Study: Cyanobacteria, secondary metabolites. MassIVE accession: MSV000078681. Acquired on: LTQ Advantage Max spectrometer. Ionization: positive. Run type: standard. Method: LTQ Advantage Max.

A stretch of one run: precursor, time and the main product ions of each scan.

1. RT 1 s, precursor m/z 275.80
dominant (> 60 %): 252.913
minor (5–25 %): 232.813, 235.962, 196.786, 137.071, 239.169, 134.059, 191.081, 150.115, 257.189, 220.240, 178.889, 270.946, 188.211

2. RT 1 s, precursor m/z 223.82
dominant (> 60 %): 200.865
minor (5–25 %): 168.107, 200.235, 182.819, 116.859

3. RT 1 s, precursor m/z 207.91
dominant (> 60 %): 184.956
major (25–60 %): 190.217, 105.006, 152.041, 133.027
minor (5–25 %): 149.122, 148.068, 179.905, 150.104, 166.146, 145.995, 111.924, 64.005, 110.982

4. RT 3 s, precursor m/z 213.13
dominant (> 60 %): 195.095
major (25–60 %): 177.008, 185.026
minor (5–25 %): 190.049, 142.871, 134.025, 171.019, 121.000

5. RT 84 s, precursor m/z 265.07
dominant (> 60 %): 241.836
minor (5–25 %): 241.117, 204.974, 255.845, 222.778

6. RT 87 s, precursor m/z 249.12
dominant (> 60 %): 188.993
major (25–60 %): 225.753
minor (5–25 %): 243.290, 206.772, 230.977
trace (≤ 5 %): 218.891

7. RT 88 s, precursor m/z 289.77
dominant (> 60 %): 274.064, 230.061
minor (5–25 %): 231.104, 186.015, 275.019, 271.105, 212.101, 272.007
trace (≤ 5 %): 221.043, 284.773

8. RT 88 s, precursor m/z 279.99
dominant (> 60 %): 261.996
major (25–60 %): 273.874, 256.898
minor (5–25 %): 256.213, 248.158, 220.163, 244.086, 274.811, 221.049, 262.853, 250.211, 234.255, 277.042, 190.103, 224.954, 194.000, 199.026, 164.205, 203.826, 270.331, 236.212, 217.072, 257.721, 206.023

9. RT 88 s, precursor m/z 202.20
dominant (> 60 %): 156.172, 183.996
major (25–60 %): 178.879, 187.204, 192.992, 170.023, 142.148, 146.010
minor (5–25 %): 161.018, 165.987, 128.045, 134.157, 129.940, 175.071, 188.088, 177.196, 138.176, 189.896, 184.927, 143.983, 90.002, 85.004

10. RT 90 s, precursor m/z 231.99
dominant (> 60 %): 214.033
major (25–60 %): 175.993, 225.939
minor (5–25 %): 169.855, 100.018, 200.114, 172.116, 203.758, 130.072
trace (≤ 5 %): 216.228

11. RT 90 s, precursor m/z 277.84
dominant (> 60 %): 260.224
major (25–60 %): 254.913, 259.224, 254.113, 217.881, 232.192, 271.837, 219.771, 216.796, 246.210
minor (5–25 %): 248.766, 215.955, 267.701, 249.835, 256.037, 247.756, 152.111, 184.995, 274.900, 218.812, 228.791, 242.069, 257.058, 266.953, 187.935, 188.859, 207.122, 160.915

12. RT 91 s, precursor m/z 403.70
dominant (> 60 %): 364.871, 382.422
major (25–60 %): 384.380, 367.025, 385.249, 245.053
minor (5–25 %): 334.770, 366.320, 392.146, 306.865, 357.094, 396.743, 274.896, 322.373, 383.210, 375.988, 360.350, 401.083, 368.175, 371.045, 394.200
